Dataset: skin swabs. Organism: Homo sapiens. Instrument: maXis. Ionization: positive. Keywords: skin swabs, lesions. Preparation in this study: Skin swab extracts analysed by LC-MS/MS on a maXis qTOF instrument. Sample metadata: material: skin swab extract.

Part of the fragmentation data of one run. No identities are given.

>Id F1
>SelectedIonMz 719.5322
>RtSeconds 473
m/z (Th)|Relative
715.5670|1
716.5875|1
717.5792|1
719.5276|100

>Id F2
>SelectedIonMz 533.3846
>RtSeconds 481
m/z (Th)|Relative
133.0885|5
191.1193|4
199.1742|4
228.1205|5
255.1508|4
307.2236|5
355.2434|4
363.7891|5
401.2628|4
447.2644|4
530.4059|26
531.3640|9
531.4243|5
533.3846|100

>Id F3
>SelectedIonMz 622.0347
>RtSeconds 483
m/z (Th)|Relative
112.1204|5
227.9192|4
228.1194|9
246.8495|4
248.9808|5
267.9401|4
268.2569|5
393.9694|5
395.9650|5
415.9897|4
541.0041|7
619.4227|28
619.9149|4
622.0270|100

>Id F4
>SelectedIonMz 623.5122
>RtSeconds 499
m/z (Th)|Relative
113.1329|16
131.1079|39
177.1123|17
219.1536|14
257.2456|44
285.2772|100
315.2870|17
329.3126|20
475.9845|15
477.9839|13
554.3666|17
619.9197|15
620.9082|24
623.5060|24

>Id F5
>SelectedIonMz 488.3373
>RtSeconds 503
m/z (Th)|Relative
89.0615|63
133.0894|99
166.0956|80
177.1087|60
188.1107|84
210.1147|72
221.1492|87
253.2843|58
265.1663|100
362.7277|66
391.2041|69
420.2268|80
477.3326|80
477.8381|67

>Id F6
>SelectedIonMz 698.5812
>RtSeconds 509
m/z (Th)|Relative
191.1347|11
197.2237|14
228.1256|12
235.1507|10
257.2535|26
261.2241|13
285.2781|25
315.2987|10
329.3148|14
591.3903|10
673.2633|10
681.5683|12
695.6147|10
698.5874|100

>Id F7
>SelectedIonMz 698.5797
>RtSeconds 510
m/z (Th)|Relative
85.1050|12
87.0467|13
228.1242|20
229.1224|11
257.2510|13
261.2155|15
271.2681|15
285.2708|17
431.3714|12
493.3878|13
596.7074|16
681.5508|12
681.5936|15
698.5774|100

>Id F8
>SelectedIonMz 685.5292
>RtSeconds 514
m/z (Th)|Relative
115.0763|21
165.1147|8
175.1288|11
228.1227|19
233.2498|8
261.2222|100
262.2210|25
309.2031|8
319.2640|25
377.3062|14
435.3489|11
562.4030|8
683.5588|11
685.5289|30

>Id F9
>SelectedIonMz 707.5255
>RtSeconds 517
m/z (Th)|Relative
101.0605|51
111.1254|43
233.1725|36
271.2388|38
302.9444|52
445.2742|42
506.1790|45
553.3685|43
621.4172|42
649.4721|46
686.6921|45
704.5259|100
705.4944|68
705.5696|49

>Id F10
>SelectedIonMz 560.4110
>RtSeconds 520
m/z (Th)|Relative
87.0556|28
117.0916|100
133.0827|34
173.1505|59
174.9675|26
175.1275|48
228.1217|49
244.0786|42
255.2532|25
271.2605|54
307.9923|30
354.1359|30
381.2513|27
558.4407|26

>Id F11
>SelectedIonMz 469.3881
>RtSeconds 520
m/z (Th)|Relative
99.0827|20
190.9899|20
206.1289|35
212.0525|15
228.1229|20
287.1703|31
302.9505|18
348.0719|18
369.2468|23
411.1679|23
436.2830|21
447.3896|28
467.5421|19
469.3946|100

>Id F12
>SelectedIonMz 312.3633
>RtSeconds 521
m/z (Th)|Relative
183.1941|62
196.8645|41
228.0866|100
228.1169|54
229.1098|48
242.8862|44
296.1799|59
310.3066|62

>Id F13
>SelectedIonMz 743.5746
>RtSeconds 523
m/z (Th)|Relative
118.0941|9
135.0787|12
173.1139|9
228.1175|18
233.1699|14
251.1781|16
261.2164|100
262.2249|22
309.2166|8
319.2581|49
320.2689|19
377.2967|20
415.0320|8
740.5012|8

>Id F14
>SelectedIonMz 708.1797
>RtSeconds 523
m/z (Th)|Relative
101.0616|67
198.8693|24
207.1239|26
228.1236|75
358.0683|27
372.1035|44
374.0837|37
431.0787|25
448.1145|35
540.4214|24
554.3503|25
569.3884|25
705.4814|27
706.4717|100

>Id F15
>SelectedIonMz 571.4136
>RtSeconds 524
m/z (Th)|Relative
115.1122|37
116.1152|14
117.0909|13
173.1542|100
175.1267|22
228.1253|32
231.1968|34
233.1856|13
244.8498|13
272.1946|20
347.2887|19
372.2666|13
429.2777|26
568.4100|13

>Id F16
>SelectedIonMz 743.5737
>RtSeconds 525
m/z (Th)|Relative
124.0425|15
215.1453|12
228.1716|11
261.2212|100
262.2259|31
310.2185|14
319.2619|54
320.2737|14
325.0769|11
435.3181|13
454.3748|16
677.4408|11
741.1578|11
741.8378|12

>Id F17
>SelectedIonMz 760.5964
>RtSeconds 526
m/z (Th)|Relative
115.1142|78
117.0908|100
131.0332|35
133.0845|60
163.1033|29
173.1538|75
175.1347|91
231.1946|60
261.2305|33
262.2227|45
384.2501|34
716.4774|39
759.0116|30
760.5894|82

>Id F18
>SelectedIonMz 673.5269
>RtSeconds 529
m/z (Th)|Relative
90.0678|2
113.0597|2
138.9090|2
207.1451|2
244.0898|2
250.1742|2
274.1653|3
406.2024|2
498.9292|3
519.3156|3
652.0580|4
656.4887|2
671.9165|2
673.5193|100

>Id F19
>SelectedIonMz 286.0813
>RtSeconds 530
m/z (Th)|Relative
114.0441|3
167.0412|12
186.1464|11
228.1169|100
228.1598|10
229.1265|10
249.2381|18
269.1470|14

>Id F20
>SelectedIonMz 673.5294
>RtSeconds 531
m/z (Th)|Relative
117.0946|32
175.1318|36
209.0599|32
228.1222|100
258.8221|31
303.0806|30
331.1324|32
355.3372|43
391.0430|41
402.2859|32
483.1138|45
617.3817|30
670.4463|48
670.5561|30

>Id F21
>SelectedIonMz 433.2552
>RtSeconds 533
m/z (Th)|Relative
141.1648|6
164.9841|10
193.1181|7
194.9914|13
195.1373|6
220.0256|10
228.1196|100
229.0044|7
229.1233|17
237.9999|6
269.1482|8
292.0912|8
296.9875|10
415.2585|10

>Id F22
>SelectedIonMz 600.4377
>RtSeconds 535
m/z (Th)|Relative
81.0324|23
101.0972|26
115.1142|55
173.1548|88
174.1604|16
185.1311|17
196.9794|22
228.1225|100
231.1967|56
243.1782|20
347.2843|17
433.2582|16
543.4073|20
567.9041|18

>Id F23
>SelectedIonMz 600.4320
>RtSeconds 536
m/z (Th)|Relative
115.1128|24
141.0930|13
152.0593|11
173.1543|52
194.9936|17
214.1569|31
228.1187|100
228.1726|14
369.2686|14
371.2248|10
448.7881|10
485.3398|10
532.0330|11
561.3917|14

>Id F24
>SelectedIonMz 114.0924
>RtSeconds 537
m/z (Th)|Relative
114.0307|12
114.0924|100

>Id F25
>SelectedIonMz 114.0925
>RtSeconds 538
m/z (Th)|Relative
113.0734|15
114.0938|100
114.1245|12

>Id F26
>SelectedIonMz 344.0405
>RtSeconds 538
m/z (Th)|Relative
228.1179|100
229.1364|12
230.0619|19
243.2918|22
341.3879|20
342.1882|19
342.2084|16

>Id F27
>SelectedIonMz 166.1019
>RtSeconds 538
m/z (Th)|Relative
165.1159|30
166.0971|100

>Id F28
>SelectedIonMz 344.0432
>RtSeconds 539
m/z (Th)|Relative
205.2548|2
226.1021|2
228.1206|100
229.1201|18
235.2130|9
239.1435|6
327.2057|7

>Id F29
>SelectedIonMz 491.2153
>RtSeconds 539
m/z (Th)|Relative
80.9509|14
221.1173|8
228.1208|100
228.1668|7
285.8301|7
286.0773|56
287.0774|11
288.0658|11
293.8337|13
296.0217|7
330.0301|9
400.0302|7
408.7798|5
433.3656|9

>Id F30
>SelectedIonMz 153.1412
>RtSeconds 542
m/z (Th)|Relative
76.9236|5
153.1408|100

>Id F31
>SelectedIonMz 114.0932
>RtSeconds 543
m/z (Th)|Relative
93.7244|14
114.0949|100

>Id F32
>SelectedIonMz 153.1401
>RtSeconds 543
m/z (Th)|Relative
109.0833|16
153.1388|100

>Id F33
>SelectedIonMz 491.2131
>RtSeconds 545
m/z (Th)|Relative
151.1083|13
228.1222|100
229.1250|16
240.0789|13
286.0826|82
287.0826|22
288.0489|14
288.0800|40
310.0925|16
323.0418|25
366.9054|19
375.2047|13
471.1755|13
489.2336|15

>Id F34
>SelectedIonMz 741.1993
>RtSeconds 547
m/z (Th)|Relative
221.0849|21
228.1298|18
239.1004|18
281.0533|74
299.0603|72
341.0227|20
355.0695|26
359.0297|26
415.0394|35
429.0870|35
430.0934|25
503.1055|100
504.1185|21
505.1088|25

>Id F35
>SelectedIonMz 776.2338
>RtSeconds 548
m/z (Th)|Relative
228.1177|24
297.0883|47
299.0619|37
355.0716|100
356.0726|27
359.0314|26
371.1008|53
372.1054|50
429.0962|47
445.1295|32
446.1300|27
519.1264|28
693.9926|29
776.2358|24

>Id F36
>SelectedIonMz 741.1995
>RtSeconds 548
m/z (Th)|Relative
221.0798|44
228.1213|83
235.1566|47
250.1040|46
281.0502|73
299.0596|100
300.0633|45
332.9865|49
340.9863|42
341.0143|80
355.0738|69
503.1054|83
504.1042|46
505.1122|42

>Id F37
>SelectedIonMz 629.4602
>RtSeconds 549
m/z (Th)|Relative
101.0996|24
115.1132|21
116.1161|15
117.0921|15
173.1536|100
228.1159|22
232.1940|16
254.8236|21
369.2614|25
372.2925|15
373.0974|18
426.9730|19
487.3289|16
626.5815|25

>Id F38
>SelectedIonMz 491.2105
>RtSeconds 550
m/z (Th)|Relative
101.0709|7
228.1202|100
229.1287|9
230.9653|7
263.0816|4
265.1719|5
280.1966|9
286.0917|35
287.0811|11
288.0741|8
370.9651|6
425.0001|6
435.9274|6
489.3086|7

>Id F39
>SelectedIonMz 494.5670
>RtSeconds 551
m/z (Th)|Relative
97.1062|3
228.1206|32
229.1236|7
271.3131|3
284.8159|4
286.0759|6
288.0734|8
298.3465|6
328.1126|5
329.2590|7
451.9735|4
476.4439|4
493.0667|4
494.5690|100

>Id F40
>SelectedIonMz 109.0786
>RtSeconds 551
m/z (Th)|Relative
93.3427|4
109.0768|100

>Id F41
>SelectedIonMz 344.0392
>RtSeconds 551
m/z (Th)|Relative
101.0739|10
123.1170|15
139.9341|3
140.0687|9
150.0280|12
151.0805|14
228.1208|100
230.9043|6
247.2510|8
269.1395|6
325.2414|10
342.2815|8
342.3062|14
342.3799|16

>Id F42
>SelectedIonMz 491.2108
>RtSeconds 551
m/z (Th)|Relative
109.0836|5
154.0558|5
167.0883|6
228.1212|100
229.1273|14
286.0821|57
288.0670|8
288.0864|7
350.3066|9
404.2805|6
409.0578|5
417.3266|5
448.1831|5
489.3088|10

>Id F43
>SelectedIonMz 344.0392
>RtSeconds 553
m/z (Th)|Relative
138.9071|10
220.0926|7
226.2178|7
228.0736|10
228.1189|100
229.1293|4
240.0488|4
256.8215|9
269.1430|6
285.2128|10
303.1753|3
342.4005|12

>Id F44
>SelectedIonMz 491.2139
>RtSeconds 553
m/z (Th)|Relative
80.9491|18
188.1322|21
212.8141|17
228.1241|100
229.1270|16
286.0760|89
287.0772|32
288.0791|99
392.2065|18
403.1004|18
445.1430|14
448.3434|27
487.8080|23
489.4006|14

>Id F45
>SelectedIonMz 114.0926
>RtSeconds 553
m/z (Th)|Relative
90.0642|3
114.0911|100

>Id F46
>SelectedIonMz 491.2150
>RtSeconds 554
m/z (Th)|Relative
149.0302|12
175.1012|8
228.1196|100
239.1092|11
270.3113|9
286.0846|59
287.0737|15
288.0748|9
289.1144|11
316.7986|16
440.9041|8
446.9696|13
475.2315|11
488.3651|10

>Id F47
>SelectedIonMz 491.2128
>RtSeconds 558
m/z (Th)|Relative
162.1111|13
210.1495|9
228.1205|100
229.1239|12
270.3189|13
272.8071|8
286.0816|61
287.0879|16
288.0701|19
330.2473|11
415.2705|10
449.9597|15
489.3357|17
489.3761|12

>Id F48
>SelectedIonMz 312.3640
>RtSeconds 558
m/z (Th)|Relative
107.9684|9
144.9839|8
228.1181|24
229.1314|4
252.0424|4
254.0747|5
269.1035|4
275.1947|5
294.2878|8
295.1879|5
301.0183|3
312.3634|100

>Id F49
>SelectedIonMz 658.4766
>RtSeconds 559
m/z (Th)|Relative
81.0317|43
115.1116|50
158.1187|28
173.1520|100
228.1181|32
232.2006|43
255.1620|31
307.2385|36
332.2396|25
335.1881|27
347.2745|37
369.2702|28
430.2840|29
453.9888|26

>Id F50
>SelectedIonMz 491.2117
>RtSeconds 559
m/z (Th)|Relative
217.8134|17
228.1199|100
229.1394|21
267.2759|13
269.1515|12
270.3134|13
283.1865|11
286.0734|69
287.1054|11
299.2712|12
334.2287|11
415.3517|14
417.9644|11
471.8199|12

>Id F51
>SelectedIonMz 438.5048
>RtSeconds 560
m/z (Th)|Relative
206.1436|7
228.1212|10
259.9160|6
261.8905|9
280.0672|8
342.0019|9
382.2688|7
391.1997|11
393.1644|6
403.0499|5
420.4062|8
431.8727|5
436.7929|9
438.5039|100

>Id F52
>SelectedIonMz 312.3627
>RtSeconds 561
m/z (Th)|Relative
82.9463|5
142.9020|4
148.1054|5
212.1467|5
228.1235|20
229.1121|2
229.2194|3
251.2722|3
270.9009|1
286.3117|3
310.3157|6
312.3630|100

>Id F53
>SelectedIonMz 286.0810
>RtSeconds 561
m/z (Th)|Relative
80.9500|6
113.1347|6
129.0582|6
205.9912|3
228.1200|100
229.1142|7
244.0222|4
265.9858|3
269.1487|4
270.1279|5
284.2914|4
284.3314|12
286.0800|14

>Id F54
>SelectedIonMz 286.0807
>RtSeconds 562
m/z (Th)|Relative
80.9495|17
161.0901|7
228.1214|100
229.1270|6
229.1513|9
284.2935|6
284.3312|16

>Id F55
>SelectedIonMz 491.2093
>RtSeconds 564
m/z (Th)|Relative
171.0209|11
228.1205|100
229.1221|16
270.3156|19
286.0741|85
288.0477|8
288.0741|23
288.1332|10
303.8251|7
322.2453|12
398.1866|8
417.2117|9
488.3453|9
488.3801|8

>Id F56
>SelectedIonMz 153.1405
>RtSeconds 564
m/z (Th)|Relative
124.0898|16
153.1388|100

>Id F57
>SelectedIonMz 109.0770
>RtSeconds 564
m/z (Th)|Relative
80.9394|13
109.0759|100

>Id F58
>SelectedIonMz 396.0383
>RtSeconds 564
m/z (Th)|Relative
90.0633|17
228.1198|100
232.1092|3
299.3418|15
314.7908|12
321.3234|12
336.9893|8
353.9734|10
377.3379|14
380.0988|9
380.3222|11
394.3034|9
394.3456|14
394.4339|11

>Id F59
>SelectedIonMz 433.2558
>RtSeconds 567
m/z (Th)|Relative
177.1113|10
228.1225|100
229.1248|11
230.1245|6
265.1032|6
269.1567|9
348.0371|3
431.1919|5

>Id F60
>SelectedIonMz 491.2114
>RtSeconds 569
m/z (Th)|Relative
228.1195|100
229.1133|5
229.1378|7
238.1382|5
244.0606|10
265.1974|6
286.0765|61
287.0811|7
288.0755|18
365.2555|5
382.2625|10
432.3928|5
443.3191|8
488.3657|8

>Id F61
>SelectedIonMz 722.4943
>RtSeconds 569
m/z (Th)|Relative
327.0788|9
383.1424|10
439.2013|46
440.2047|13
495.2698|32
515.4497|9
551.3323|37
607.3918|42
608.3990|28
663.4509|100
664.4669|23
685.4341|31
719.5857|8
720.7396|11

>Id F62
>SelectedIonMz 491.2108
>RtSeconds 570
m/z (Th)|Relative
98.9665|8
99.1189|12
113.1388|8
166.0937|12
228.1197|100
229.1224|29
270.3171|8
286.0814|81
286.1174|8
287.0776|8
288.0856|18
328.1113|8
488.3707|8
489.3131|7

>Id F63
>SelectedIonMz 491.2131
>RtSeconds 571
m/z (Th)|Relative
183.2051|8
212.1451|8
226.1078|8
228.1198|100
229.1231|10
286.0748|67
287.0850|12
288.0768|18
289.0787|6
304.0049|10
309.0420|8
447.0601|6
475.4630|9
489.3102|6

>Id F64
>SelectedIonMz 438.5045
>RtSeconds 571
m/z (Th)|Relative
177.1134|8
192.1795|9
214.2515|17
228.1233|28
270.3205|6
276.0504|10
307.9538|6
357.9814|5
376.2637|6
382.3333|8
403.2728|7
435.1304|5
436.4796|7
438.5012|100

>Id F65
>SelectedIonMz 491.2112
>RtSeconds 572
m/z (Th)|Relative
80.9484|7
182.1501|8
228.1236|64
228.2150|3
229.1200|34
253.0236|5
270.3128|8
286.0807|100
288.0760|17
306.2220|2
328.9581|7
389.2473|11
410.0385|6
488.3614|10

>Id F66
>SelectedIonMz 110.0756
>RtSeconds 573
m/z (Th)|Relative
109.0415|20
109.0754|100
110.0722|80

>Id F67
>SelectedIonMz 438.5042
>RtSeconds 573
m/z (Th)|Relative
76.9014|2
183.8698|7
228.1188|5
242.2834|6
270.3148|5
341.2092|4
360.9464|4
371.0479|6
407.8430|2
436.3569|4
438.5010|100

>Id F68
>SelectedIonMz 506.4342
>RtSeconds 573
m/z (Th)|Relative
85.1004|47
113.1370|43
128.1539|73
183.2094|100
185.0252|49
217.0041|45
228.1189|43
247.0717|67
265.1883|89
286.0779|67
306.2206|45
421.9543|41
449.3872|60
469.1856|63

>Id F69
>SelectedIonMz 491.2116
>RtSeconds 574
m/z (Th)|Relative
127.1469|11
228.1192|100
229.1199|18
240.8976|12
242.2775|11
286.0814|75
287.0523|11
289.0811|11
320.0207|11
385.2198|10
407.3245|12
408.7951|11
489.1061|15
489.2376|12

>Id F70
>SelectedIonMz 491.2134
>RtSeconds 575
m/z (Th)|Relative
188.1257|10
228.1207|100
229.1171|7
242.2841|9
286.0826|54
288.0793|12
289.0813|9
337.9613|13
407.9897|10
413.8100|10
433.2593|7
450.9816|14
489.3006|12
489.4292|10

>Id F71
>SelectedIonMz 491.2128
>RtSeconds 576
m/z (Th)|Relative
82.9460|13
183.1780|11
214.0690|9
228.1238|100
229.1243|9
229.1427|9
244.8122|7
270.3169|10
283.1298|9
286.0413|12
286.0798|67
288.0738|11
298.3524|7
451.7882|7

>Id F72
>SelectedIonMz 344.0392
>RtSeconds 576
m/z (Th)|Relative
146.9444|16
228.1219|100
283.1645|10
305.2495|11
327.1982|11

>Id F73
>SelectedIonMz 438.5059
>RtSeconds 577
m/z (Th)|Relative
82.9451|5
136.0414|4
232.0531|7
234.0441|6
244.2873|4
270.3254|5
286.0861|7
298.3412|6
315.1959|5
359.9565|6
363.1697|7
379.9931|5
436.2838|4
438.5041|100

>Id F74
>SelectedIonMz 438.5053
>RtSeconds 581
m/z (Th)|Relative
98.0587|7
102.1002|6
216.9166|2
228.1236|14
253.1687|8
268.2864|5
270.2080|2
270.3184|4
320.0157|12
351.0247|8
359.9633|5
403.6808|2
436.4730|5
438.5031|100

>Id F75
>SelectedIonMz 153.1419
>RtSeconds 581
m/z (Th)|Relative
124.0854|2
153.1392|100

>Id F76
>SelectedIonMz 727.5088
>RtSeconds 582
m/z (Th)|Relative
173.1562|4
228.1199|7
243.1871|3
253.1734|3
273.1483|3
301.2144|4
371.2432|4
520.9116|2
521.0577|2
563.3788|3
686.4338|4
717.5014|3
725.0164|11
727.5091|100

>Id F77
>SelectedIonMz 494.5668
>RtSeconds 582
m/z (Th)|Relative
228.1207|12
229.1052|5
229.1255|6
256.0683|6
271.3176|5
288.0755|13
327.1806|5
415.8099|5
453.8120|5
471.8182|5
492.2793|6
492.3440|4
492.5710|5
494.5652|100

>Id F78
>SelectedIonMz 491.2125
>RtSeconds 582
m/z (Th)|Relative
204.7990|5
228.1201|100
229.1225|9
230.1252|6
286.0786|62
288.0749|8
288.1002|4
319.2173|4
344.0162|5
430.3739|6
457.3699|5
462.3715|6
489.2235|4
489.3878|14

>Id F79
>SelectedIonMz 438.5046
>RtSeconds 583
m/z (Th)|Relative
89.0598|11
149.0227|9
173.1203|10
214.2461|10
228.1184|9
231.2491|16
239.1471|8
293.9722|8
321.0165|12
354.9795|7
399.9658|8
417.9417|10
436.3996|8
438.5039|100

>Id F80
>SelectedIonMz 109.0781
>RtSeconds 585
m/z (Th)|Relative
108.0833|10
109.0781|100

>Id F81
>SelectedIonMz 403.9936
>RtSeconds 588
m/z (Th)|Relative
182.9532|20
228.1162|100
229.1258|21
367.2904|10
402.2345|31
402.3219|19

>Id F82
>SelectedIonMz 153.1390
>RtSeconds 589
m/z (Th)|Relative
152.1216|24
153.0998|18
153.1368|100

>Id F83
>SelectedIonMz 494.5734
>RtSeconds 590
m/z (Th)|Relative
119.9553|4
172.0620|3
228.1217|27
229.1265|6
239.2402|3
270.3137|6
280.8005|4
288.0857|3
377.9708|2
450.9968|2
476.3813|4
492.3727|3
493.0629|2
494.5663|100

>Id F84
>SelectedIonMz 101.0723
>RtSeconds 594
m/z (Th)|Relative
82.9370|7
101.0722|100

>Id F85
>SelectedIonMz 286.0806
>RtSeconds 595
m/z (Th)|Relative
80.9482|16
98.0992|7
101.0756|10
190.1060|6
206.9798|7
226.1267|7
228.1215|100
229.1250|16
284.2837|11
284.3336|15

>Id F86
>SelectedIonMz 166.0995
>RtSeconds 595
m/z (Th)|Relative
124.0868|77
124.1194|5
125.0724|31
125.0872|26
150.0664|14
166.0987|100

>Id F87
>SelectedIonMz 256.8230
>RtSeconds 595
m/z (Th)|Relative
80.9502|60
82.9459|24
138.9045|100
140.0609|20
140.9100|26
145.1478|19
198.8615|24
199.0810|21
200.8537|23
228.0227|21
244.0122|31
255.2720|5

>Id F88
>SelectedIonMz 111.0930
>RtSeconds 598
m/z (Th)|Relative
77.9966|9
83.9993|15
87.0010|16
88.0004|9
90.0129|10
95.9544|6
98.0082|7
98.9631|8
99.0135|40
99.9501|6
100.0159|18
100.9556|8
109.0213|9
111.0926|100

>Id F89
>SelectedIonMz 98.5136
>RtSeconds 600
m/z (Th)|Relative
78.0006|77
78.9980|10
82.9990|35
87.0046|100
88.0055|56
89.0072|22
89.9395|8
89.9659|13
90.0093|14
92.9553|13
96.0128|12
97.0103|28

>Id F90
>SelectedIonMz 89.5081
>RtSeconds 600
m/z (Th)|Relative
77.0008|8
78.0011|10
78.0740|11
79.0188|8
82.9971|23
84.0023|18
87.0060|100
